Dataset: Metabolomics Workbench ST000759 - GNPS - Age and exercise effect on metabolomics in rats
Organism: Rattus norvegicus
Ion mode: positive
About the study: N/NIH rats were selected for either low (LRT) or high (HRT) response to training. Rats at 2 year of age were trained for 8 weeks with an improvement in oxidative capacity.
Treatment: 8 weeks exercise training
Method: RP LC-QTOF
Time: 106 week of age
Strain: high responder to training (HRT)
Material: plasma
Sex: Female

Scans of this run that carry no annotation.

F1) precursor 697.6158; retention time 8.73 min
- 59.0620 (3),
- 147.1178 (2),
- 161.1308 (1),
- 162.1358 (2),
- 163.1477 (2),
- 233.2224 (3),
- 247.2433 (2),
- 287.2816 (1),
- 293.2134 (11),
- 294.2144 (8),
- 311.2234 (11),
- 312.2179 (3),
- 312.2303 (3),
- 369.3503 (57),
- 370.3540 (100),
- 580.5368 (2),
- 582.5286 (2),
- 680.5745 (27)

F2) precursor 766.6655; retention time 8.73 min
- 88.1134 (13),
- 102.1273 (1),
- 171.1155 (1),
- 184.0694 (1),
- 338.2187 (2),
- 467.3672 (1),
- 577.5226 (1),
- 579.5289 (1),
- 581.5445 (2),
- 707.5119 (1),
- 764.2004 (1),
- 766.6673 (100)

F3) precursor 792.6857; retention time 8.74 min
- 88.1135 (18),
- 184.0742 (1),
- 310.3089 (1),
- 385.2719 (1),
- 651.5256 (1),
- 790.1448 (1),
- 792.6829 (100)

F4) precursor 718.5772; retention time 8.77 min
- 147.1215 (3),
- 161.1298 (4),
- 175.1475 (2),
- 184.0726 (7),
- 189.1614 (2),
- 219.2090 (3),
- 333.2064 (15),
- 339.2927 (4),
- 369.3505 (100),
- 370.3433 (3),
- 683.5692 (4),
- 683.5988 (3),
- 700.6364 (4),
- 701.5172 (6),
- 701.5551 (14),
- 701.5876 (3),
- 701.6140 (4),
- 718.5829 (61)

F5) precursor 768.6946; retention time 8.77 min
- 88.1122 (22),
- 89.1162 (5),
- 155.1031 (3),
- 184.0739 (6),
- 239.2418 (3),
- 282.2839 (3),
- 389.3031 (6),
- 467.3742 (100),
- 481.3786 (5),
- 495.4055 (82),
- 579.5340 (72),
- 593.5587 (3),
- 627.5328 (9),
- 709.5093 (4),
- 751.5096 (3),
- 751.6141 (4)

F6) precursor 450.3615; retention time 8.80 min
- 59.0624 (100),
- 60.0660 (12),
- 60.0832 (14),
- 88.1122 (14),
- 102.1280 (4),
- 149.0222 (6),
- 167.0383 (3),
- 181.0814 (3),
- 245.1382 (3),
- 279.1660 (3),
- 351.3387 (3),
- 365.1064 (8),
- 383.0663 (7),
- 391.2645 (2),
- 391.2816 (5),
- 420.3126 (12),
- 433.1475 (4),
- 433.1939 (2)

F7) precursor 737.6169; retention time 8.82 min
- 59.0633 (2),
- 88.1131 (100),
- 264.2676 (10),
- 384.3753 (3),
- 432.2834 (2),
- 614.6182 (2),
- 632.6321 (61),
- 638.6478 (4),
- 650.6440 (27),
- 652.5866 (2),
- 702.5778 (8),
- 720.5918 (3),
- 737.6141 (47)

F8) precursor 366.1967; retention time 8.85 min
- 84.0833 (1),
- 88.1126 (47),
- 149.0255 (1),
- 201.0466 (11),
- 223.0809 (3),
- 223.1111 (2),
- 239.1498 (1),
- 265.1662 (1),
- 279.0930 (100),
- 279.1863 (2),
- 282.1757 (3),
- 324.1853 (2),
- 331.1940 (1),
- 348.3251 (1),
- 349.2543 (1),
- 366.1992 (34)

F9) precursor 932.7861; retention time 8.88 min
- 493.3862 (2),
- 533.4172 (2),
- 575.5031 (2),
- 577.5150 (2),
- 587.4649 (1),
- 603.5311 (7),
- 613.4827 (4),
- 615.4959 (10),
- 617.5103 (2),
- 633.5045 (2),
- 641.5087 (2),
- 672.6232 (1),
- 773.6238 (4),
- 879.7314 (2),
- 897.7546 (15),
- 915.6887 (1),
- 915.7276 (2),
- 932.7803 (100)

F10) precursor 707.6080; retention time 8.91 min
- 59.0630 (4),
- 88.1116 (2),
- 165.0947 (2),
- 184.0729 (2),
- 317.2061 (3),
- 367.3353 (9),
- 368.3370 (12),
- 369.3470 (5),
- 370.3478 (4),
- 371.3632 (4),
- 386.3459 (2),
- 608.6294 (5),
- 630.5369 (13),
- 672.5784 (6),
- 689.5801 (4),
- 690.6329 (4),
- 690.7142 (19),
- 707.6025 (100)

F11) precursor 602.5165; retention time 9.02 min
- 88.1135 (28),
- 133.0845 (1),
- 134.0863 (1),
- 177.1067 (1),
- 212.1168 (2),
- 212.1405 (1),
- 221.1357 (1),
- 252.2685 (1),
- 384.3224 (3),
- 385.3211 (1),
- 417.2610 (7),
- 441.3821 (3),
- 498.8402 (1),
- 567.5477 (2),
- 585.4336 (2),
- 600.5978 (2),
- 602.5148 (100)

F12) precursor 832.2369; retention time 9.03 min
- 147.0655 (1),
- 184.0741 (3),
- 221.0843 (3),
- 266.9921 (1),
- 281.0507 (8),
- 326.9721 (1),
- 341.0164 (2),
- 355.0695 (23),
- 400.9826 (1),
- 415.0340 (2),
- 429.0867 (5),
- 503.1097 (3),
- 575.5046 (1),
- 577.1245 (2),
- 649.5151 (4),
- 773.5039 (7),
- 815.2228 (1),
- 832.2376 (100)

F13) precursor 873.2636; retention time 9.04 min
- 59.0631 (4),
- 184.0740 (9),
- 185.0692 (1),
- 786.6023 (12),
- 855.7048 (1),
- 855.7348 (2),
- 856.7309 (1),
- 873.2685 (100)

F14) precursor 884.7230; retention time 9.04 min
- 184.0721 (6),
- 549.4940 (1),
- 563.4600 (1),
- 565.4791 (1),
- 573.4818 (2),
- 575.5030 (3),
- 587.4769 (2),
- 589.4770 (1),
- 599.5131 (1),
- 601.5111 (1),
- 611.4724 (5),
- 613.4683 (1),
- 625.4484 (1),
- 783.5681 (2),
- 824.5037 (1),
- 849.6997 (2),
- 867.7062 (12),
- 884.7129 (100)

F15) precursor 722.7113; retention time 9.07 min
- 59.0629 (9),
- 369.3492 (5),
- 370.3535 (1),
- 371.3599 (1),
- 423.3536 (4),
- 425.3581 (4),
- 449.3566 (4),
- 561.4810 (2),
- 575.5001 (4),
- 575.5267 (1),
- 603.5309 (3),
- 646.6270 (1),
- 646.6511 (2),
- 664.6700 (2),
- 687.6275 (2),
- 704.6796 (3),
- 705.5050 (1),
- 722.7073 (100)

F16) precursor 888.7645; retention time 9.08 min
- 571.4749 (4),
- 573.4868 (5),
- 575.4988 (16),
- 577.5176 (7),
- 589.4816 (4),
- 590.4845 (3),
- 591.4946 (11),
- 597.4860 (12),
- 599.4996 (2),
- 601.5218 (3),
- 614.4902 (2),
- 615.4930 (8),
- 617.5110 (2),
- 787.6061 (3),
- 835.7148 (3),
- 853.7257 (86),
- 871.7267 (8),
- 888.7552 (100)

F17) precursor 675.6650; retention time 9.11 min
- 360.3515 (26),
- 640.6257 (100),
- 658.6349 (3),
- 675.6628 (12)

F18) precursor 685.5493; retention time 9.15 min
- 317.2108 (33),
- 369.3491 (99),
- 383.3196 (15),
- 384.3169 (20),
- 411.3423 (20),
- 412.3477 (34),
- 439.3751 (26),
- 440.3803 (28),
- 440.4021 (8),
- 467.4147 (22),
- 468.4075 (53),
- 496.4418 (16),
- 524.4604 (9),
- 524.4813 (15),
- 551.5054 (10),
- 552.5021 (26),
- 580.5437 (10),
- 685.5552 (100)

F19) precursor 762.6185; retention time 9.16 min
- 184.0730 (14),
- 343.2553 (2),
- 680.6168 (100),
- 702.6046 (4)

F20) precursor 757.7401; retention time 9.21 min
- 55.0572 (1),
- 83.0869 (2),
- 100.1130 (36),
- 337.2412 (6),
- 338.2448 (5),
- 397.2880 (1),
- 398.2968 (1),
- 637.5333 (1),
- 696.5759 (1),
- 697.5862 (17),
- 757.7411 (100)

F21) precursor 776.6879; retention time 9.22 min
- 88.1128 (19),
- 102.0928 (1),
- 132.1387 (1),
- 184.0723 (3),
- 321.2572 (1),
- 360.3487 (2),
- 369.3524 (1),
- 577.5137 (2),
- 591.3497 (2),
- 640.6246 (18),
- 675.6653 (3),
- 680.6041 (1),
- 716.5369 (1),
- 716.5687 (2),
- 758.5588 (1),
- 759.7081 (1),
- 759.7335 (1),
- 776.6856 (100)

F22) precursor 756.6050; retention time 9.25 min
- 100.1126 (1),
- 184.0717 (1),
- 337.2413 (18),
- 355.2495 (1),
- 360.3568 (1),
- 369.3495 (1),
- 397.2931 (2),
- 398.2938 (1),
- 416.3118 (2),
- 633.5522 (1),
- 636.5337 (1),
- 696.5842 (36),
- 756.6071 (100)

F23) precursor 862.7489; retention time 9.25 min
- 543.4387 (3),
- 549.4863 (16),
- 551.4993 (4),
- 563.4653 (10),
- 565.4223 (2),
- 565.4824 (11),
- 575.5010 (11),
- 577.5140 (5),
- 589.4803 (35),
- 591.4963 (13),
- 597.4893 (2),
- 603.5329 (3),
- 617.5119 (6),
- 621.4907 (2),
- 827.7139 (1),
- 845.6837 (3),
- 845.7213 (14),
- 862.7411 (100)

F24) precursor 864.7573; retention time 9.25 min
- 261.2202 (4),
- 313.2740 (3),
- 547.4747 (3),
- 549.4847 (3),
- 551.5002 (20),
- 565.4807 (9),
- 566.4777 (2),
- 573.4860 (26),
- 575.4991 (7),
- 577.5173 (16),
- 590.4827 (6),
- 591.4941 (12),
- 593.5057 (3),
- 804.5607 (2),
- 811.7208 (9),
- 829.7256 (60),
- 847.7343 (7),
- 864.7579 (100)

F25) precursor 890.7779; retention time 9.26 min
- 261.2209 (6),
- 573.4855 (19),
- 575.4998 (12),
- 576.5008 (4),
- 577.5153 (25),
- 590.4813 (3),
- 591.4905 (8),
- 592.4963 (3),
- 593.5068 (6),
- 599.5014 (23),
- 601.5171 (9),
- 603.5259 (4),
- 616.4973 (3),
- 617.5021 (7),
- 837.7285 (8),
- 855.7394 (100),
- 873.7467 (7),
- 890.7731 (91)

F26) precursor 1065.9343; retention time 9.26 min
- 113.1328 (2),
- 149.0245 (14),
- 167.0325 (5),
- 261.1518 (5),
- 279.1579 (10),
- 360.3515 (6),
- 391.2827 (100),
- 392.2993 (4),
- 408.3139 (12),
- 640.6275 (82),
- 641.5772 (2),
- 658.6319 (7),
- 675.6624 (40),
- 895.7311 (14),
- 1048.8650 (2),
- 1065.9371 (65)

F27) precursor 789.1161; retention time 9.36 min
- 102.1287 (7),
- 184.0727 (11),
- 484.6582 (31),
- 485.6651 (24),
- 486.6684 (3),
- 489.3929 (4),
- 491.4096 (23),
- 493.4124 (6),
- 519.4421 (3),
- 571.4753 (3),
- 573.4753 (5),
- 599.4995 (10),
- 601.5061 (3),
- 612.8864 (26),
- 613.8774 (6),
- 771.6390 (5),
- 771.6660 (3),
- 789.1192 (100)

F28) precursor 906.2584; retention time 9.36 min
- 147.0646 (1),
- 207.0325 (1),
- 221.0830 (3),
- 266.9994 (1),
- 281.0518 (3),
- 295.1028 (1),
- 341.0154 (4),
- 355.0700 (11),
- 369.1238 (1),
- 400.9817 (1),
- 415.0403 (1),
- 429.0886 (17),
- 503.1035 (1),
- 577.1271 (1),
- 889.2068 (1),
- 889.2357 (1),
- 906.2567 (100)

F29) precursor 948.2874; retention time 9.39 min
- 59.0627 (4),
- 649.5220 (1),
- 805.5480 (3),
- 832.5828 (1),
- 888.5042 (2),
- 888.5483 (1),
- 939.4475 (1),
- 945.6613 (1),
- 945.7655 (1),
- 948.2819 (100)

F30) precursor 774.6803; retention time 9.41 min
- 88.1129 (15),
- 184.0717 (3),
- 518.4908 (1),
- 520.5087 (1),
- 689.5997 (1),
- 756.5466 (3),
- 757.6279 (1),
- 772.2130 (1),
- 774.6733 (100)

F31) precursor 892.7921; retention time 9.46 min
- 573.4877 (5),
- 575.5031 (21),
- 576.5073 (3),
- 577.5186 (19),
- 579.5276 (4),
- 592.5009 (4),
- 593.5093 (6),
- 594.5177 (2),
- 595.5176 (3),
- 597.4802 (3),
- 601.5168 (15),
- 603.5349 (16),
- 618.5168 (5),
- 619.5222 (7),
- 839.7446 (3),
- 857.7590 (37),
- 875.7507 (13),
- 892.7801 (100)

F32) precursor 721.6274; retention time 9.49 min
- 59.0619 (34),
- 88.1134 (4),
- 184.0705 (11),
- 327.2825 (5),
- 369.3535 (10),
- 382.3643 (4),
- 399.3626 (4),
- 400.3589 (4),
- 451.2109 (16),
- 580.5350 (100),
- 595.3254 (18),
- 665.4073 (7)

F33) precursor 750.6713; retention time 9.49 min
- 88.1134 (37),
- 221.0479 (2),
- 451.3808 (3),
- 477.3873 (4),
- 491.4073 (2),
- 535.4669 (1),
- 549.4733 (2),
- 563.4859 (2),
- 563.5026 (3),
- 577.5070 (4),
- 577.5261 (2),
- 715.6027 (8),
- 715.6569 (4),
- 733.6299 (2),
- 748.1536 (2),
- 750.6673 (100)

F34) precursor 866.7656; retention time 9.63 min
- 285.2204 (11),
- 337.2732 (9),
- 519.4370 (9),
- 545.4557 (16),
- 547.4710 (100),
- 549.4858 (8),
- 567.4395 (26),
- 569.4556 (61),
- 571.4707 (24),
- 573.4877 (42),
- 593.5104 (11),
- 595.4721 (49),
- 597.4863 (7),
- 599.5015 (17),
- 601.5175 (35),
- 621.4877 (18),
- 831.6865 (8),
- 849.6948 (73)

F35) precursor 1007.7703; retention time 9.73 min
- 59.0632 (2),
- 88.1139 (1),
- 429.3710 (1),
- 430.3735 (2),
- 645.4954 (1),
- 667.4674 (2),
- 849.6807 (1),
- 922.6921 (17),
- 922.7609 (1),
- 924.6976 (1),
- 925.7159 (5),
- 947.6268 (2),
- 947.7056 (21),
- 949.7186 (14),
- 954.6124 (1),
- 954.8256 (1),
- 990.8607 (5),
- 1007.7734 (100)

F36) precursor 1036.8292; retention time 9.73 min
- 88.1134 (4),
- 184.0703 (3),
- 848.7032 (1),
- 872.6760 (2),
- 897.6923 (1),
- 898.6804 (1),
- 923.6965 (1),
- 923.7146 (2),
- 951.7274 (1),
- 951.7880 (1),
- 976.6571 (2),
- 976.7095 (3),
- 1001.8499 (1),
- 1018.9061 (3),
- 1019.6529 (1),
- 1019.7723 (2),
- 1033.3978 (1),
- 1036.8378 (100)

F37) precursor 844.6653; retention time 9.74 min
- 545.4535 (21),
- 546.4582 (46),
- 547.4665 (88),
- 548.4742 (68),
- 549.4775 (68),
- 571.4698 (15),
- 572.4728 (27),
- 573.4802 (49),
- 574.4893 (10),
- 575.4944 (15),
- 577.5082 (5),
- 597.4886 (12),
- 598.4892 (49),
- 599.4934 (70),
- 600.5030 (9),
- 601.5088 (12),
- 809.6878 (12),
- 827.7015 (100)

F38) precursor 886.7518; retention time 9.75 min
- 88.1132 (2),
- 313.2702 (1),
- 549.4892 (1),
- 573.4915 (1),
- 575.5029 (60),
- 577.5182 (18),
- 589.4845 (1),
- 599.4959 (1),
- 601.5161 (1),
- 613.4838 (3),
- 627.5361 (1),
- 851.7078 (1),
- 869.7216 (13),
- 873.6933 (1),
- 886.7421 (100)

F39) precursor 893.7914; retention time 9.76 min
- 285.2220 (9),
- 311.2543 (9),
- 547.4710 (30),
- 548.4748 (69),
- 572.4749 (7),
- 573.4871 (64),
- 574.4900 (100),
- 595.4703 (11),
- 596.4751 (22),
- 597.4865 (6),
- 598.4882 (11),
- 619.4708 (6),
- 620.4749 (19),
- 621.4871 (16),
- 622.4901 (39),
- 648.5063 (10),
- 858.7036 (6),
- 876.7160 (56)

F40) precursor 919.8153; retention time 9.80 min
- 285.2214 (8),
- 337.2737 (14),
- 338.2777 (8),
- 573.4868 (56),
- 574.4900 (80),
- 597.4870 (13),
- 598.4905 (23),
- 599.5021 (66),
- 600.5051 (100),
- 620.4755 (10),
- 621.4875 (33),
- 622.4905 (63),
- 623.5014 (9),
- 624.5059 (18),
- 647.5013 (11),
- 648.5056 (27),
- 884.7183 (8),
- 902.7296 (80)

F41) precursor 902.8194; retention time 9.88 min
- 100.1135 (2),
- 102.1290 (29),
- 573.4824 (1),
- 574.4979 (2),
- 575.5016 (3),
- 621.4675 (2),
- 815.6396 (2),
- 885.6731 (2),
- 885.7004 (3),
- 899.7164 (4),
- 902.8096 (100)

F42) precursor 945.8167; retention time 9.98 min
- 203.1789 (7),
- 269.2263 (8),
- 313.2711 (18),
- 314.2751 (8),
- 339.2881 (13),
- 340.2916 (7),
- 598.4872 (11),
- 599.5004 (55),
- 600.5035 (91),
- 623.5010 (53),
- 624.5045 (100),
- 625.5179 (39),
- 626.5197 (75),
- 646.4886 (13),
- 671.5042 (11),
- 672.5034 (30),
- 928.7437 (69),
- 942.7559 (7)

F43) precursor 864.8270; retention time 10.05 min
- 88.1132 (80),
- 549.4889 (7),
- 562.4896 (3),
- 575.5009 (7),
- 577.5173 (100),
- 579.5330 (5),
- 584.4764 (6),
- 591.4947 (8),
- 600.4968 (3),
- 605.5517 (15),
- 622.4818 (4),
- 847.7372 (6),
- 862.0387 (3)

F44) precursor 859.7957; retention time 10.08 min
- 559.4711 (13),
- 560.4752 (27),
- 561.4864 (56),
- 562.4904 (100),
- 563.5007 (17),
- 564.5057 (31),
- 573.4882 (10),
- 574.4915 (20),
- 576.5048 (15),
- 585.4847 (12),
- 586.4911 (26),
- 588.5040 (13),
- 599.5031 (25),
- 600.5063 (76),
- 601.5190 (10),
- 602.5213 (26),
- 824.7173 (10),
- 842.7288 (67)

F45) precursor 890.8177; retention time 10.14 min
- 88.1128 (13),
- 264.2649 (1),
- 537.4487 (1),
- 575.5033 (4),
- 575.6868 (1),
- 577.5180 (16),
- 579.5279 (1),
- 586.5925 (1),
- 591.4927 (1),
- 603.5314 (1),
- 605.5457 (1),
- 617.5151 (2),
- 620.4585 (1),
- 622.4691 (1),
- 873.7433 (3),
- 887.9563 (1),
- 890.8082 (100)

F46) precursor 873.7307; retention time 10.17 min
- 261.2208 (4),
- 263.2366 (10),
- 264.2401 (5),
- 313.2737 (5),
- 337.2736 (4),
- 573.4850 (38),
- 574.4881 (52),
- 575.4987 (82),
- 576.5021 (100),
- 577.5161 (12),
- 578.5181 (20),
- 599.4991 (62),
- 600.5028 (83),
- 601.5165 (34),
- 602.5178 (52),
- 838.7336 (15),
- 856.7410 (98),
- 870.9813 (7)

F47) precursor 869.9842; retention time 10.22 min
- 184.0691 (83),
- 312.2615 (54),
- 587.5167 (49),
- 596.4712 (25),
- 599.5057 (100),
- 782.5560 (43),
- 782.5861 (43),
- 855.7543 (45),
- 866.9415 (60),
- 866.9789 (60)

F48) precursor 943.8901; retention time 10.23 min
- 88.1135 (100),
- 89.1166 (12),
- 100.1138 (2),
- 940.8256 (4)

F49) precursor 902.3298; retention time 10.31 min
- 575.4998 (7),
- 577.5132 (14),
- 578.5179 (16),
- 579.5243 (20),
- 580.5289 (20),
- 597.8633 (52),
- 600.5073 (7),
- 601.5178 (51),
- 602.5220 (99),
- 603.5286 (43),
- 604.5394 (48),
- 605.5389 (10),
- 613.8895 (27),
- 627.5267 (8),
- 628.5303 (12),
- 884.7692 (21),
- 885.7800 (6),
- 902.3223 (100)

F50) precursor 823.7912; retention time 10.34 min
- 239.2364 (1),
- 313.2738 (1),
- 521.4579 (1),
- 522.4597 (3),
- 523.4725 (19),
- 524.4750 (34),
- 549.4877 (26),
- 550.4904 (100),
- 551.5042 (17),
- 552.5067 (34),
- 577.5199 (11),
- 578.5225 (36),
- 580.5396 (1),
- 806.7276 (2)

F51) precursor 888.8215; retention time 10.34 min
- 565.5099 (15),
- 576.5065 (16),
- 577.5120 (19),
- 587.5015 (15),
- 588.5073 (36),
- 589.5134 (100),
- 590.5209 (68),
- 591.5261 (97),
- 592.5358 (17),
- 593.5364 (15),
- 600.5047 (37),
- 601.5115 (68),
- 602.5173 (21),
- 603.5251 (43),
- 614.5244 (17),
- 615.5294 (28),
- 870.8604 (14),
- 871.7610 (90)

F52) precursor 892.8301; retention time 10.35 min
- 88.1125 (20),
- 323.0953 (2),
- 571.4957 (1),
- 575.4957 (1),
- 576.5143 (1),
- 577.5256 (4),
- 578.5104 (1),
- 579.5307 (2),
- 592.5497 (2),
- 619.5222 (2),
- 636.6160 (1),
- 827.6599 (3),
- 832.7032 (2),
- 832.7341 (2),
- 857.6796 (2),
- 857.7145 (4),
- 875.7242 (4),
- 892.8244 (100)

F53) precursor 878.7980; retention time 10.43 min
- 265.2488 (1),
- 575.4990 (1),
- 576.5025 (3),
- 577.5132 (11),
- 578.5203 (25),
- 579.5233 (26),
- 580.5259 (6),
- 581.5311 (3),
- 602.5187 (1),
- 603.5289 (7),
- 604.5323 (17),
- 605.5380 (18),
- 861.7712 (3),
- 878.8029 (100)

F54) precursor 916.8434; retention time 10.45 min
- 59.0626 (3),
- 590.5182 (2),
- 594.5441 (3),
- 595.5505 (2),
- 602.5199 (5),
- 603.5347 (3),
- 610.8702 (5),
- 611.8763 (50),
- 612.8839 (100),
- 613.8889 (49),
- 614.8935 (5),
- 616.5401 (5),
- 617.5394 (11),
- 618.5506 (5),
- 619.5583 (7),
- 629.5436 (2),
- 630.5473 (2),
- 899.7842 (12)

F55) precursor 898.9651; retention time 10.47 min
- 287.2363 (9),
- 313.2714 (8),
- 339.2866 (7),
- 551.5000 (17),
- 575.4978 (16),
- 577.5154 (95),
- 579.5303 (30),
- 597.4868 (15),
- 599.4991 (73),
- 601.5167 (100),
- 603.5358 (10),
- 625.5186 (54),
- 627.5333 (6),
- 811.5994 (20),
- 881.7559 (66)

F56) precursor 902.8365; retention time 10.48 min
- 575.5027 (5),
- 577.5170 (13),
- 578.5227 (22),
- 579.5258 (21),
- 599.5036 (5),
- 600.5065 (16),
- 601.5137 (31),
- 602.5222 (27),
- 603.5317 (100),
- 604.5392 (28),
- 605.5425 (38),
- 606.5536 (5),
- 607.5572 (6),
- 627.5339 (4),
- 628.5378 (15),
- 629.5438 (24),
- 867.7708 (6),
- 885.7823 (38)

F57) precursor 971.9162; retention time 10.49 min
- 88.1133 (100),
- 89.1161 (10),
- 100.1131 (8),
- 954.8144 (6)

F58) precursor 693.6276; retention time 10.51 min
- 135.1162 (2),
- 147.1164 (2),
- 148.1194 (2),
- 149.1285 (2),
- 161.1318 (2),
- 162.1356 (2),
- 175.1472 (1),
- 243.2110 (1),
- 244.2135 (2),
- 245.2168 (1),
- 259.2375 (1),
- 260.2435 (2),
- 369.3514 (28),
- 370.3547 (87),
- 371.3585 (100),
- 372.3616 (43),
- 676.6030 (4),
- 693.6265 (51)

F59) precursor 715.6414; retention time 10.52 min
- 135.1160 (2),
- 147.1172 (2),
- 149.1312 (1),
- 161.1325 (3),
- 175.1490 (2),
- 189.1651 (1),
- 215.1780 (1),
- 229.1916 (1),
- 230.2011 (1),
- 233.2259 (1),
- 243.2110 (1),
- 244.2142 (2),
- 257.2268 (1),
- 259.2403 (1),
- 288.2796 (1),
- 369.3513 (83),
- 370.3544 (100),
- 698.5945 (3)

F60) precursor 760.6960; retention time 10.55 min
- 88.0787 (8),
- 88.1137 (100),
- 184.0712 (95),
- 185.0752 (5),
- 186.0759 (4),
- 760.6955 (97)

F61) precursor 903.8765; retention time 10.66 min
- 263.2374 (3),
- 575.5031 (6),
- 576.5065 (10),
- 577.5183 (8),
- 578.5219 (14),
- 580.5370 (6),
- 601.5175 (52),
- 602.5212 (83),
- 603.5332 (67),
- 604.5359 (100),
- 605.5495 (43),
- 606.5520 (74),
- 608.5685 (4),
- 629.5501 (11),
- 630.5531 (25),
- 868.7801 (5),
- 886.7924 (31),
- 900.9352 (3)

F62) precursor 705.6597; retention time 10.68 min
- 135.1165 (2),
- 147.1166 (2),
- 161.1323 (3),
- 175.1480 (1),
- 189.1638 (1),
- 215.1778 (1),
- 243.2107 (2),
- 244.2131 (1),
- 257.2249 (1),
- 369.3519 (1),
- 370.3568 (1),
- 383.3669 (76),
- 384.3703 (100),
- 688.6097 (3)

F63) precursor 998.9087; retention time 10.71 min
- 88.1133 (11),
- 100.1125 (1),
- 897.7726 (1),
- 933.7782 (1),
- 981.8438 (1),
- 998.9064 (100)

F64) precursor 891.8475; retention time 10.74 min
- 575.5026 (15),
- 576.5060 (30),
- 577.5172 (19),
- 578.5196 (35),
- 589.5166 (27),
- 590.5195 (53),
- 591.5324 (55),
- 592.5356 (100),
- 593.5468 (36),
- 594.5519 (67),
- 603.5309 (39),
- 604.5355 (80),
- 605.5480 (7),
- 606.5502 (16),
- 617.5488 (26),
- 618.5505 (65),
- 632.5645 (4),
- 874.7895 (9)

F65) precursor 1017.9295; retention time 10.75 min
- 102.1290 (1),
- 243.2141 (1),
- 259.2406 (1),
- 369.3504 (32),
- 578.5273 (1),
- 649.5884 (2),
- 671.5933 (1),
- 672.5950 (3),
- 696.5938 (1),
- 729.6533 (2),
- 737.6935 (1),
- 883.7866 (1),
- 935.7859 (2),
- 935.8143 (1),
- 959.7953 (4),
- 1000.8513 (1),
- 1000.9225 (2),
- 1017.9301 (100)

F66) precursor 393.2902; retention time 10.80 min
- 71.0890 (8),
- 72.0914 (3),
- 88.1121 (5),
- 113.1328 (4),
- 114.1334 (4),
- 121.0283 (3),
- 122.0310 (3),
- 149.0233 (98),
- 150.0259 (100),
- 151.0278 (69),
- 167.0334 (12),
- 168.0364 (15),
- 169.0397 (10),
- 279.1496 (7),
- 280.1624 (8),
- 281.1630 (13),
- 332.9529 (6),
- 393.2903 (83)

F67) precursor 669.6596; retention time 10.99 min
- 135.1167 (2),
- 147.1165 (2),
- 149.1313 (1),
- 161.1323 (3),
- 175.1480 (2),
- 189.1638 (1),
- 233.2254 (1),
- 243.2105 (2),
- 244.2140 (1),
- 259.2419 (1),
- 287.2734 (1),
- 369.3519 (70),
- 370.3557 (100)

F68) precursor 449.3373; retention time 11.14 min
- 59.0626 (42),
- 84.0824 (1),
- 88.1129 (5),
- 88.1192 (3),
- 89.1157 (2),
- 102.1265 (15),
- 103.1341 (1),
- 149.0170 (5),
- 369.2849 (1),
- 413.2621 (3),
- 414.2713 (2),
- 449.3388 (100)

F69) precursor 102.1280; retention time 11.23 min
- 51.9994 (1),
- 53.0053 (2),
- 57.0728 (2),
- 58.0687 (17),
- 59.8981 (1),
- 60.0478 (46),
- 60.0843 (38),
- 72.0829 (3),
- 74.0992 (10),
- 102.1295 (100)

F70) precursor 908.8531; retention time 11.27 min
- 523.4709 (9),
- 537.4806 (1),
- 551.4996 (12),
- 579.5297 (4),
- 607.5648 (15),
- 621.5820 (1),
- 635.5964 (33),
- 649.6113 (3),
- 663.6296 (9),
- 691.6472 (1),
- 908.8600 (100)

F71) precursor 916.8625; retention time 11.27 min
- 369.3532 (3),
- 573.4830 (4),
- 589.5337 (2),
- 593.5814 (13),
- 601.5104 (12),
- 603.5219 (2),
- 603.5458 (2),
- 615.5681 (10),
- 617.5837 (17),
- 619.6010 (32),
- 621.6130 (25),
- 643.5943 (20),
- 645.6412 (2),
- 821.4624 (2),
- 899.7687 (2),
- 899.8417 (16),
- 899.9348 (2),
- 916.8543 (100)

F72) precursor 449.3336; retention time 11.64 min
- 59.0627 (49),
- 88.1127 (2),
- 89.1167 (1),
- 102.1276 (4),
- 350.3385 (2),
- 366.1759 (1),
- 389.2577 (1),
- 414.2928 (1),
- 449.3403 (100)

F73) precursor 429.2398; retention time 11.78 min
- 88.1131 (5),
- 102.1285 (5),
- 137.0961 (5),
- 149.0961 (9),
- 163.1112 (19),
- 165.0904 (97),
- 175.1119 (6),
- 177.0907 (12),
- 191.1064 (13),
- 201.1266 (4),
- 205.1221 (14),
- 219.1377 (10),
- 233.1532 (4),
- 289.2152 (4),
- 303.2328 (4),
- 401.3421 (8),
- 411.3644 (8),
- 429.2397 (100)

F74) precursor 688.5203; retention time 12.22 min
- 89.0613 (1),
- 133.0856 (3),
- 147.1162 (1),
- 161.1324 (1),
- 177.1100 (2),
- 221.1381 (1),
- 265.1645 (1),
- 369.3506 (26),
- 397.2246 (1),
- 415.2340 (1),
- 459.2796 (1),
- 483.3625 (1),
- 503.3044 (14),
- 653.4636 (3),
- 671.4879 (3),
- 688.5175 (100)
